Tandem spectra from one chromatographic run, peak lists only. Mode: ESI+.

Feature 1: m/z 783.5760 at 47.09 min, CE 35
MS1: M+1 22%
444.1515 8
455.4633 9
500.3970 23
501.2707 17
502.2506 58
503.3196 100
520.2166 59
521.3400 23
526.5651 9
533.0983 20
554.0541 50
600.4889 8
671.5402 9
747.5098 32
752.1366 25

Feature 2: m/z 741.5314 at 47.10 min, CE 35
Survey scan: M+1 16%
599.8159 24
600.5858 100

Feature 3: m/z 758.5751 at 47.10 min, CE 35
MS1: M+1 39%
266.8773 13
280.9891 36
341.4227 19
371.1188 3
397.1580 5
429.3000 5
446.2169 6
455.3109 12
470.2392 4
478.2440 61
496.4145 100
501.2691 16
502.2870 84
503.5363 16
511.8572 31
520.3965 30
573.2901 45
575.7893 6
579.2997 42
600.4364 9
617.5331 33
646.2117 22
660.5079 7
694.0183 47
697.5580 10
733.1891 29
734.3527 22
741.6517 15

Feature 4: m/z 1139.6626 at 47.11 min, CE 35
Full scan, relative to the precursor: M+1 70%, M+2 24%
1010.5796 5
1081.5464 100
1082.7185 4
1111.5037 3
1121.5852 45

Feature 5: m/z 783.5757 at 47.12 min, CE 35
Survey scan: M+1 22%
421.0790 4
441.8513 25
501.3433 5
502.3958 65
503.4526 100
520.4565 29
521.4609 32
522.5511 9
573.7233 13
600.4500 19
611.3523 13
661.6745 4
671.0505 5
737.3672 20
757.8060 4

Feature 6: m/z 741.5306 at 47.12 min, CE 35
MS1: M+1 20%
599.6453 26
600.4761 100

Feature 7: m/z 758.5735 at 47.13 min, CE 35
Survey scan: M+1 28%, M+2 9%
265.2342 14
281.0447 80
299.0660 16
333.0968 4
337.8792 9
355.1248 4
421.8035 9
436.5135 17
478.0051 29
478.6883 55
489.3677 14
492.1616 7
496.4954 16
497.4439 4
502.3972 100
512.5333 10
536.2508 17
573.4299 6
575.6119 8
586.3089 8
590.8770 11
596.2512 27
597.1097 14
601.6981 6
615.4570 5
617.4993 8
707.4723 22

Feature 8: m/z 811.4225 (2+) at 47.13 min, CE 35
666.2207 10
680.3751 43
681.4553 4
722.9065 9
723.6066 3
728.1855 4
736.9521 100
737.9318 3
788.5114 16
793.3124 3
794.0640 5
1065.3081 4
1066.4690 6
1164.4723 5
1165.5104 14
1166.4645 4
1222.5850 5

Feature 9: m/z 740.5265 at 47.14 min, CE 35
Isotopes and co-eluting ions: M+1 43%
599.3893 100

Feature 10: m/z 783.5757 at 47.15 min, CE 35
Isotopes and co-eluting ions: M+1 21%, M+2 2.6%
455.0441 13
502.4379 100
503.4494 37
519.6923 25
521.5382 60
522.2693 5
523.4022 7
547.4154 6
631.2285 8
632.7100 9
642.6302 11
671.5435 15
737.4785 17
756.7082 11

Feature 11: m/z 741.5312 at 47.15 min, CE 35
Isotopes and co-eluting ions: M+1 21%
599.4944 11
600.4253 100

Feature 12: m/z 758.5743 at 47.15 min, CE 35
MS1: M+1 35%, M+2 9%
265.0854 26
281.0836 56
320.1636 17
341.2284 16
478.4223 100
496.4958 87
502.3943 43
518.9606 26
575.5624 31
597.7980 13
617.5050 18
629.1282 10
642.9385 18
648.9931 52
660.4671 16
678.0247 20
722.4531 16
738.1667 11
741.2105 16

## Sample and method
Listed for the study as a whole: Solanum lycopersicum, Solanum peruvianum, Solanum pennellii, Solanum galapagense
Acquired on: LTQ-FT (Thermo Fisher Scientific)
This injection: cultivar: LA3858; organism: Solanum peruvianum; tissue: fruit
Data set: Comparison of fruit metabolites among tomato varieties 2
